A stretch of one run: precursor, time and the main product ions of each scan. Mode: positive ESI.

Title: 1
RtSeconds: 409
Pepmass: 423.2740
data:
  120.090: 4
  192.143: 13
  200.148: 6
  214.128: 5
  218.163: 13
  263.158: 51
  264.164: 12
  291.194: 8
  293.169: 23
  294.177: 9
  308.194: 24
  319.183: 5
  333.206: 13
  334.209: 15
  379.242: 100
  380.247: 5
  405.260: 94
  406.260: 19

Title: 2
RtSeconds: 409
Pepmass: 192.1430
data:
  77.044: 14
  93.061: 9
  104.054: 9
  106.071: 43
  107.056: 8
  107.079: 25
  118.070: 22
  119.081: 13
  120.085: 72
  121.092: 27
  122.098: 18
  132.084: 11
  134.101: 100
  135.040: 10
  148.118: 23
  158.099: 15
  165.074: 11
  189.074: 9

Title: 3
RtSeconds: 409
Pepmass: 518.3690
data:
  84.048: 29
  86.101: 100
  93.071: 8
  102.060: 22
  109.106: 7
  123.123: 6
  130.052: 6
  137.074: 70
  154.166: 15
  183.122: 7
  185.171: 9
  199.187: 41
  201.131: 27
  227.182: 12
  229.124: 6
  328.188: 9
  354.230: 8
  518.372: 95

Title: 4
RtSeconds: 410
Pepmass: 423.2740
data:
  129.071: 12
  186.094: 9
  190.128: 6
  192.146: 12
  218.158: 17
  239.301: 6
  240.141: 6
  263.158: 32
  264.158: 9
  293.173: 20
  308.195: 18
  309.207: 7
  319.186: 16
  321.203: 10
  379.244: 80
  380.252: 22
  405.261: 100
  406.264: 10

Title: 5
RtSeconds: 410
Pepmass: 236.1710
data:
  94.070: 3
  105.074: 4
  106.070: 21
  107.077: 26
  108.085: 9
  121.093: 4
  122.100: 100
  123.103: 5
  134.095: 6
  135.107: 5
  146.101: 4
  147.108: 6
  150.133: 14
  160.115: 10
  178.130: 3
  179.135: 3

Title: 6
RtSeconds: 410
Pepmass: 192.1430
data:
  77.041: 12
  91.060: 16
  106.069: 44
  107.079: 15
  118.070: 12
  119.076: 20
  120.087: 67
  121.092: 28
  122.101: 22
  132.083: 11
  133.092: 14
  134.101: 100
  135.103: 10
  148.116: 31
  149.125: 11
  165.065: 10
  165.079: 10
  178.087: 12

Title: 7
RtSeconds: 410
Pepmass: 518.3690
data:
  72.084: 11
  84.048: 24
  86.100: 100
  95.089: 10
  102.059: 17
  130.053: 11
  137.073: 45
  154.166: 10
  185.171: 15
  199.183: 44
  201.130: 38
  207.175: 12
  224.207: 10
  227.182: 18
  229.122: 11
  283.206: 9
  336.223: 10
  518.368: 60

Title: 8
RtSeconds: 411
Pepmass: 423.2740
data:
  91.056: 8
  93.073: 9
  107.083: 7
  119.092: 8
  205.959: 8
  218.156: 11
  258.152: 14
  263.160: 13
  264.160: 13
  293.176: 37
  308.191: 22
  309.203: 10
  362.157: 15
  379.244: 71
  380.239: 20
  405.262: 100
  406.262: 12
  406.282: 9

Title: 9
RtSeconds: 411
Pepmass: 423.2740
data:
  121.097: 22
  149.126: 21
  160.126: 12
  192.144: 41
  218.160: 27
  224.974: 13
  251.154: 14
  263.158: 26
  264.163: 13
  293.174: 34
  307.188: 14
  308.200: 29
  319.175: 35
  371.921: 14
  379.248: 56
  380.250: 15
  405.261: 100
  406.268: 15

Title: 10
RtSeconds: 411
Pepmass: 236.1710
data:
  91.060: 6
  106.069: 17
  107.077: 26
  108.083: 10
  120.087: 4
  121.092: 5
  122.100: 100
  123.104: 8
  132.903: 5
  136.080: 4
  136.115: 4
  145.095: 4
  150.133: 11
  194.143: 4
  225.137: 3

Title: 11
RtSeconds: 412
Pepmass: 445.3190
data:
  91.058: 76
  93.073: 66
  95.090: 56
  105.074: 100
  107.089: 39
  117.074: 50
  119.091: 56
  129.073: 41
  131.090: 64
  133.104: 47
  143.092: 44
  145.107: 71
  157.105: 48
  169.105: 58
  171.121: 37
  183.121: 39
  195.121: 39
  211.156: 35

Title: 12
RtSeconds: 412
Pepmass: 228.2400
data:
  67.054: 11
  71.093: 24
  72.049: 35
  77.044: 6
  79.063: 7
  95.090: 28
  100.075: 32
  100.085: 14
  102.097: 19
  106.075: 7
  114.092: 10
  116.109: 11
  117.071: 8
  118.973: 6
  128.903: 7
  130.125: 9
  157.094: 8
  228.240: 100

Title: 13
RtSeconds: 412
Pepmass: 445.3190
data:
  91.059: 63
  93.074: 48
  95.090: 36
  105.073: 100
  107.089: 40
  119.090: 57
  129.075: 26
  131.092: 66
  143.091: 60
  145.106: 51
  157.105: 37
  167.091: 28
  169.106: 40
  171.121: 28
  183.120: 45
  185.137: 30
  195.122: 31
  209.139: 36

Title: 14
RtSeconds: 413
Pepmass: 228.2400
data:
  68.039: 3
  69.074: 5
  72.048: 17
  73.950: 3
  85.099: 4
  100.078: 7
  102.097: 15
  105.072: 3
  108.059: 5
  114.097: 3
  116.109: 9
  140.932: 4
  156.159: 3
  174.051: 3
  174.072: 3
  175.068: 3
  204.132: 3
  228.239: 100

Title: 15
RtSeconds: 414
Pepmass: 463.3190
data:
  91.058: 8
  93.074: 9
  105.074: 14
  107.090: 10
  117.074: 7
  119.092: 9
  128.064: 6
  131.090: 7
  133.106: 10
  143.090: 9
  145.105: 11
  155.090: 7
  157.105: 8
  171.124: 8
  183.124: 9
  185.137: 7
  195.124: 6
  463.315: 100

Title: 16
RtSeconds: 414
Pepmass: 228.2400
data:
  53.043: 7
  72.047: 53
  77.041: 15
  81.068: 9
  91.055: 8
  95.087: 7
  95.097: 8
  102.094: 48
  102.963: 7
  109.103: 7
  109.141: 8
  114.095: 9
  116.113: 39
  120.050: 7
  128.112: 8
  144.138: 13
  171.069: 15
  228.238: 100

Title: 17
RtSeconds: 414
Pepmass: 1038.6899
data:
  86.099: 42
  199.185: 51
  201.128: 31
  227.182: 84
  229.124: 38
  245.193: 33
  326.242: 40
  328.196: 56
  336.225: 53
  342.210: 25
  354.235: 100
  395.275: 28
  441.280: 63
  449.311: 43
  467.320: 47
  485.335: 17
  580.407: 41
  685.464: 45

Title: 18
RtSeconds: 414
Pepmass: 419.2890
data:
  91.058: 13
  110.065: 2
  112.051: 2
  142.057: 1
  142.065: 2
  155.075: 2
  156.079: 2
  169.129: 3
  171.065: 2
  184.955: 3
  211.139: 1
  211.159: 2
  215.138: 3
  271.180: 1
  293.142: 5
  308.192: 1
  333.176: 4
  419.288: 100

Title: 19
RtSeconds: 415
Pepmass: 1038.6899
data:
  86.101: 17
  199.187: 46
  201.130: 35
  227.183: 62
  229.125: 25
  245.192: 27
  326.245: 17
  328.195: 57
  336.227: 32
  342.210: 38
  354.235: 100
  395.275: 16
  441.282: 48
  449.308: 35
  467.322: 51
  554.364: 16
  580.404: 21
  685.459: 32

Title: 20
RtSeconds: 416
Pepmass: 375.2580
data:
  84.045: 11
  88.043: 7
  117.070: 12
  131.088: 7
  134.895: 6
  136.068: 8
  155.072: 8
  171.083: 16
  219.125: 9
  220.986: 14
  247.150: 8
  250.127: 12
  251.970: 7
  252.964: 11
  271.156: 7
  292.973: 7
  305.992: 11
  375.262: 100

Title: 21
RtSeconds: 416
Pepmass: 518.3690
data:
  72.085: 3
  84.048: 7
  86.100: 12
  93.073: 2
  137.072: 62
  138.078: 3
  147.060: 3
  161.052: 3
  199.186: 7
  201.127: 4
  202.131: 2
  227.174: 3
  229.123: 3
  336.221: 3
  404.286: 4
  475.319: 2
  500.353: 4
  518.366: 100

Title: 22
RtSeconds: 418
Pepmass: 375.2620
data:
  68.023: 5
  88.031: 4
  98.010: 3
  98.041: 3
  106.053: 3
  113.058: 3
  115.056: 4
  140.972: 4
  142.079: 5
  157.094: 4
  213.138: 3
  223.027: 3
  235.122: 3
  249.113: 9
  292.989: 10
  306.002: 4
  338.859: 3
  375.258: 100

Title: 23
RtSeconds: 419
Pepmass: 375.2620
data:
  88.044: 3
  97.013: 1
  98.033: 2
  123.009: 1
  126.004: 2
  126.095: 1
  130.075: 1
  166.979: 2
  178.017: 5
  232.004: 2
  248.106: 2
  249.122: 11
  250.124: 3
  251.963: 2
  291.978: 3
  292.981: 4
  293.171: 2
  375.260: 100

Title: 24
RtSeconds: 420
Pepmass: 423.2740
data:
  186.097: 5
  187.098: 4
  192.142: 12
  218.162: 23
  263.158: 55
  264.164: 7
  291.192: 7
  293.170: 41
  294.172: 11
  308.194: 30
  309.197: 7
  319.185: 6
  333.198: 6
  334.206: 10
  379.245: 96
  380.245: 17
  405.261: 100
  406.262: 25

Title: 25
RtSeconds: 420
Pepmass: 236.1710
data:
  105.073: 4
  106.070: 17
  107.077: 28
  108.083: 7
  120.085: 4
  122.101: 100
  123.105: 8
  131.077: 3
  132.083: 3
  135.108: 3
  136.116: 4
  146.101: 5
  150.132: 12
  160.117: 5
  178.128: 7

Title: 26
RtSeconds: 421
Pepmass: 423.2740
data:
  147.109: 6
  186.096: 4
  192.143: 13
  214.127: 5
  218.160: 18
  263.159: 46
  264.162: 10
  291.193: 4
  293.167: 40
  294.175: 6
  308.193: 23
  319.184: 5
  334.208: 7
  335.217: 5
  379.243: 95
  380.245: 20
  405.259: 100
  406.264: 19

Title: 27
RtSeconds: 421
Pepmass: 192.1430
data:
  91.058: 9
  105.062: 3
  106.069: 42
  107.051: 11
  107.076: 11
  108.085: 7
  117.074: 5
  118.070: 10
  119.079: 9
  120.085: 66
  121.092: 27
  122.098: 9
  133.093: 9
  134.100: 100
  135.101: 24
  148.117: 21
  149.122: 7
  151.060: 4

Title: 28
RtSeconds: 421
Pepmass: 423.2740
data:
  122.101: 4
  147.108: 7
  175.138: 6
  192.143: 21
  218.161: 23
  263.159: 38
  264.164: 8
  291.187: 6
  293.171: 36
  294.176: 6
  308.193: 21
  309.196: 7
  319.189: 7
  333.196: 7
  379.244: 100
  380.245: 21
  405.261: 99
  406.262: 19

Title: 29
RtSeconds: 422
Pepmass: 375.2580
data:
  84.048: 7
  98.012: 6
  106.053: 6
  111.046: 5
  127.037: 6
  147.088: 6
  155.074: 11
  166.984: 5
  167.065: 15
  168.973: 12
  194.141: 6
  232.007: 13
  249.120: 16
  251.954: 12
  301.847: 7
  303.157: 7
  305.990: 15
  375.259: 100

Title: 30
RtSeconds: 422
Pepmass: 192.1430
data:
  77.043: 7
  79.058: 7
  91.056: 7
  93.059: 6
  105.070: 6
  106.070: 29
  107.053: 7
  107.077: 20
  108.083: 13
  115.059: 9
  118.069: 8
  119.076: 7
  120.084: 68
  121.091: 34
  122.102: 13
  134.101: 100
  135.104: 11
  148.118: 12

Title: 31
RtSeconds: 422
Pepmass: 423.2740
data:
  147.109: 4
  192.143: 21
  196.115: 7
  218.157: 18
  263.157: 36
  291.188: 6
  293.169: 23
  294.173: 7
  308.196: 16
  309.199: 6
  319.179: 5
  333.193: 6
  334.215: 8
  379.245: 75
  380.253: 18
  405.261: 100
  406.259: 15
  407.264: 7

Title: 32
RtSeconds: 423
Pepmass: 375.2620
data:
  71.091: 39
  99.045: 30
  105.074: 32
  117.961: 25
  119.093: 43
  141.978: 33
  156.088: 27
  167.075: 100
  220.992: 55
  221.968: 76
  231.125: 46
  248.005: 35
  263.978: 34
  292.978: 31
  293.160: 41
  301.842: 33
  305.991: 39
  306.998: 41

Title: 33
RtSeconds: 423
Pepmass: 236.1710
data:
  105.073: 3
  106.068: 15
  107.077: 23
  108.084: 8
  121.095: 3
  122.101: 100
  123.104: 11
  131.078: 3
  132.084: 4
  134.101: 4
  135.108: 5
  145.091: 3
  146.102: 4
  150.132: 11
  160.118: 5
  176.152: 3
  178.127: 6

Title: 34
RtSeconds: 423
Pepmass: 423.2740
data:
  147.109: 7
  186.091: 10
  192.145: 7
  218.162: 30
  263.160: 64
  264.163: 10
  293.168: 55
  294.175: 9
  308.195: 38
  309.200: 6
  319.193: 12
  334.214: 8
  335.217: 6
  379.245: 100
  380.247: 17
  387.247: 12
  405.260: 91
  406.263: 32

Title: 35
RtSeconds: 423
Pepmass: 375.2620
data:
  80.055: 11
  91.058: 13
  111.045: 10
  129.074: 11
  134.097: 10
  160.123: 10
  168.965: 18
  169.980: 13
  233.168: 14
  252.962: 12
  258.894: 13
  277.126: 8
  292.989: 13
  293.154: 9
  305.990: 13
  331.250: 13
  356.304: 12
  375.258: 100

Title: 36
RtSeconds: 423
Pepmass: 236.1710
data:
  105.074: 3
  106.070: 16
  107.076: 23
  108.081: 10
  120.083: 6
  122.101: 100
  123.106: 12
  132.084: 5
  146.098: 4
  150.134: 10
  160.117: 6
  164.115: 3
  178.129: 9
  194.159: 5

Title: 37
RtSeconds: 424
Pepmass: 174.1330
data:
  91.056: 11
  100.953: 8
  115.056: 12
  117.064: 8
  120.074: 12
  122.971: 12
  128.055: 8
  131.075: 12
  132.086: 14
  135.108: 13
  142.068: 24
  144.087: 31
  145.095: 13
  157.095: 18
  158.102: 100
  159.093: 12
  159.107: 46
  160.109: 14

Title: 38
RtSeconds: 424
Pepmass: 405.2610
data:
  91.057: 40
  119.056: 31
  123.048: 20
  136.082: 100
  140.111: 30
  141.077: 16
  142.044: 12
  147.054: 23
  147.109: 19
  148.116: 14
  165.057: 19
  168.106: 13
  185.134: 13
  218.161: 99
  237.158: 28
  263.161: 24
  334.213: 41
  405.261: 57

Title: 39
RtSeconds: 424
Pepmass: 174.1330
data:
  77.044: 8
  91.056: 15
  91.065: 10
  115.058: 12
  117.069: 16
  120.082: 22
  130.070: 23
  141.062: 7
  143.074: 46
  144.087: 18
  145.089: 36
  151.056: 23
  157.095: 7
  158.103: 100
  159.108: 46
  160.106: 7
  160.129: 9
  161.122: 8

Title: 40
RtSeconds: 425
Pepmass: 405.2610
data:
  91.058: 25
  93.076: 8
  119.053: 13
  123.047: 25
  125.106: 19
  136.080: 100
  140.117: 8
  147.047: 15
  147.112: 15
  165.060: 26
  218.163: 23
  219.171: 9
  237.159: 17
  245.136: 8
  263.156: 10
  291.957: 12
  334.206: 42
  405.260: 45

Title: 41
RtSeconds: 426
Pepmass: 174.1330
data:
  78.990: 8
  91.060: 17
  117.078: 11
  128.067: 8
  130.072: 22
  142.072: 9
  142.081: 7
  142.084: 6
  143.077: 13
  144.073: 8
  144.087: 13
  146.106: 8
  156.085: 9
  158.101: 100
  158.950: 6
  159.096: 14
  159.124: 6
  162.147: 9

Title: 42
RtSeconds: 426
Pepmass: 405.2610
data:
  91.055: 35
  119.054: 20
  123.050: 24
  126.089: 8
  136.079: 100
  143.000: 7
  147.048: 24
  165.059: 33
  207.114: 9
  218.165: 17
  251.983: 10
  263.163: 8
  291.164: 15
  291.193: 8
  305.988: 7
  333.213: 9
  334.215: 9
  405.257: 24

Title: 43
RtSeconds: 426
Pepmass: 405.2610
data:
  91.052: 14
  95.056: 7
  119.048: 10
  119.059: 14
  123.033: 7
  123.048: 26
  136.080: 100
  137.082: 14
  147.047: 17
  165.057: 30
  167.119: 10
  223.143: 9
  224.964: 10
  237.165: 9
  291.193: 22
  333.210: 9
  334.206: 7
  405.256: 14

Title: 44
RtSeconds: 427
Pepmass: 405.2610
data:
  91.057: 12
  93.072: 8
  119.051: 43
  119.090: 11
  123.048: 25
  136.078: 100
  147.107: 36
  165.064: 18
  170.099: 9
  173.080: 9
  189.087: 18
  218.162: 64
  254.178: 8
  291.186: 11
  334.205: 62
  336.213: 13
  364.106: 10
  405.259: 70

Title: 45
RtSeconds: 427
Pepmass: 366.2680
data:
  91.060: 87
  105.073: 95
  115.057: 56
  119.087: 73
  128.058: 57
  136.084: 51
  141.984: 65
  142.046: 69
  147.094: 94
  155.087: 55
  161.077: 53
  166.077: 76
  195.123: 56
  208.993: 63
  223.004: 57
  250.162: 58
  307.105: 65
  323.140: 100

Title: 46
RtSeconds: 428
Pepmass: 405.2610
data:
  91.057: 47
  95.052: 27
  123.049: 30
  136.083: 80
  142.083: 21
  147.049: 20
  149.120: 19
  163.112: 21
  165.065: 27
  166.091: 17
  175.138: 18
  192.144: 18
  218.159: 100
  291.187: 25
  319.182: 19
  334.206: 45
  335.220: 18
  405.267: 96

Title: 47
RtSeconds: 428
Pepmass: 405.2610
data:
  119.053: 13
  123.047: 20
  136.080: 60
  142.052: 14
  147.047: 21
  147.109: 29
  150.123: 11
  165.056: 20
  218.159: 72
  219.165: 12
  263.163: 27
  264.152: 14
  291.189: 12
  320.005: 14
  334.205: 34
  335.217: 18
  347.221: 17
  405.257: 100

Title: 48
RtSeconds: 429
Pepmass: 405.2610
data:
  91.059: 13
  119.053: 15
  123.050: 24
  136.077: 29
  136.092: 16
  147.108: 21
  160.111: 15
  165.054: 30
  218.140: 27
  218.158: 65
  219.168: 21
  263.165: 13
  264.160: 19
  291.191: 38
  334.212: 86
  335.222: 15
  361.240: 11
  405.261: 100

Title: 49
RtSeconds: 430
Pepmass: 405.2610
data:
  88.956: 16
  91.058: 14
  119.052: 42
  136.079: 76
  141.976: 14
  147.109: 22
  182.087: 13
  183.991: 19
  218.161: 58
  219.162: 36
  263.157: 37
  264.984: 16
  266.977: 27
  291.192: 15
  334.203: 26
  347.221: 40
  348.040: 16
  405.258: 100

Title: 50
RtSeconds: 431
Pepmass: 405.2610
data:
  91.060: 24
  123.050: 18
  136.079: 65
  141.980: 17
  143.980: 12
  165.062: 28
  204.089: 13
  217.118: 11
  218.159: 100
  219.160: 17
  263.161: 56
  266.978: 27
  276.160: 13
  320.010: 21
  334.210: 37
  347.225: 20
  388.102: 15
  405.264: 59

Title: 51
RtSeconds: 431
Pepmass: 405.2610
data:
  91.059: 15
  123.052: 18
  136.080: 74
  147.049: 12
  147.073: 15
  147.109: 19
  165.057: 12
  182.991: 12
  188.107: 18
  198.107: 13
  218.161: 55
  239.077: 12
  246.078: 11
  263.159: 22
  266.978: 39
  306.995: 22
  334.212: 24
  405.259: 100

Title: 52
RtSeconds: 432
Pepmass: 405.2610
data:
  91.059: 17
  119.048: 21
  123.044: 21
  124.114: 11
  136.082: 35
  136.091: 14
  141.984: 26
  147.048: 14
  165.063: 34
  218.168: 31
  223.141: 13
  263.167: 25
  266.974: 11
  291.197: 14
  307.993: 27
  334.208: 41
  335.208: 13
  405.262: 100

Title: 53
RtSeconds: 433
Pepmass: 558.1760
data:
  292.984: 9
  293.989: 6
  305.988: 6
  334.023: 8
  348.029: 3
  364.109: 6
  388.105: 5
  390.086: 59
  391.091: 15
  392.085: 9
  406.116: 100
  407.119: 20
  408.119: 8
  448.127: 16
  460.126: 3
  497.158: 3
  498.157: 13

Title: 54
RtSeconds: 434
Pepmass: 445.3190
data:
  91.058: 64
  93.073: 81
  95.088: 53
  105.074: 97
  107.090: 49
  119.088: 46
  129.073: 48
  131.090: 58
  133.105: 61
  143.089: 43
  145.104: 100
  155.090: 49
  157.105: 52
  171.123: 40
  183.122: 48
  185.139: 32
  195.125: 48
  235.153: 38

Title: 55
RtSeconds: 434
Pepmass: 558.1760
data:
  111.059: 6
  292.984: 9
  305.992: 9
  334.022: 7
  364.106: 7
  388.107: 7
  390.085: 65
  391.087: 16
  392.085: 9
  406.116: 100
  407.120: 15
  408.094: 5
  408.116: 12
  430.112: 4
  448.133: 18
  460.128: 6
  497.171: 5
  498.157: 9

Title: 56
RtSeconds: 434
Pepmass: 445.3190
data:
  91.059: 39
  93.073: 43
  95.089: 42
  105.074: 100
  107.090: 56
  119.090: 59
  121.105: 37
  131.090: 56
  133.104: 57
  143.091: 63
  145.106: 93
  157.107: 43
  159.121: 53
  171.125: 42
  181.105: 37
  183.123: 52
  195.123: 45
  197.137: 48

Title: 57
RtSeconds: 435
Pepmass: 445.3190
data:
  91.058: 72
  93.074: 89
  105.073: 100
  107.089: 46
  119.089: 58
  131.090: 48
  133.106: 60
  143.090: 46
  145.106: 67
  155.089: 40
  157.105: 48
  159.122: 37
  169.108: 60
  171.121: 46
  183.123: 46
  185.137: 42
  197.138: 41
  209.137: 45

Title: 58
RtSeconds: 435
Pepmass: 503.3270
data:
  305.990: 3
  350.094: 6
  351.095: 4
  375.083: 4
  376.100: 3
  379.237: 5
  390.087: 5
  391.119: 3
  417.100: 3
  443.115: 4
  457.130: 10
  457.174: 3
  458.108: 5
  458.148: 3
  459.118: 3
  459.327: 3
  485.317: 6
  503.327: 100

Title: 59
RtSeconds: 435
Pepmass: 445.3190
data:
  91.058: 65
  93.073: 76
  95.090: 58
  105.074: 84
  107.088: 67
  119.090: 71
  131.089: 89
  133.106: 52
  143.091: 84
  145.106: 100
  147.122: 66
  169.106: 46
  171.122: 45
  183.124: 60
  185.137: 47
  195.124: 55
  197.138: 51
  209.139: 63

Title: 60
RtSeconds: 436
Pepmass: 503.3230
data:
  94.067: 7
  145.070: 7
  145.104: 5
  292.982: 8
  305.981: 5
  350.087: 13
  376.052: 8
  390.088: 10
  391.116: 19
  392.103: 8
  417.100: 11
  418.094: 7
  441.132: 5
  443.135: 11
  457.125: 43
  458.149: 16
  485.164: 11
  503.323: 100
